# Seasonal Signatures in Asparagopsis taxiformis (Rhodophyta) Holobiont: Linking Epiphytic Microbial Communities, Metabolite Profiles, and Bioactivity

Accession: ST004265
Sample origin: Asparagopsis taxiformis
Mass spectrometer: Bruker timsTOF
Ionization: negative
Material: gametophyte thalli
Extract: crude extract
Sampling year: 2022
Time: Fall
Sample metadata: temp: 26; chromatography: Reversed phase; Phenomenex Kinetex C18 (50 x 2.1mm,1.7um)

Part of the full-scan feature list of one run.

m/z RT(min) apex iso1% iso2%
789.536 10.46 1.8e3 - -
616.468 10.46 1.6e3 - -
367.262 10.46 1.4e3 - -
678.278 10.49 3.5e3 - -
769.489 10.49 2.9e3 - -
496.283 10.49 2.8e3 - -
679.276 10.49 2.6e3 - -
476.276 10.49 2.6e3 - -
405.037 10.49 1.8e3 - -
680.318 10.49 1.4e3 - -
693.474 10.49 1.2e3 - -
699.421 10.52 2.9e3 - -
775.522 10.52 1.9e3 - -
556.302 10.52 1.5e3 - -
174.841 10.52 1.3e3 - -
927.468 10.55 3.4e3 - -
931.456 10.55 3.1e3 - -
759.519 10.55 2.2e3 - -
905.442 10.55 1.6e3 - -
138.940 10.55 1.4e3 - -
814.605 10.55 1.4e3 - -
486.273 10.55 1.0e3 - -
750.305 10.58 2.2e3 - -
279.233 10.58 1.1e3 - -
564.463 10.61 3.5e3 - -
614.359 10.61 2.6e3 - -
837.538 10.61 2.1e3 - -
597.897 10.61 1.8e3 - -
791.532 10.61 1.6e3 - -
851.551 10.61 1.5e3 - -
469.287 10.61 1.4e3 - -
627.504 10.64 2.4e3 - -
363.185 10.64 2.1e3 - -
580.495 10.64 1.7e3 - -
271.228 10.64 1.5e3 - -
502.419 10.67 1.3e3 - -
977.369 10.70 2.5e3 - -
221.155 10.70 2.4e3 - -
144.965 10.70 2.1e3 - -
991.384 10.70 2.1e3 - -
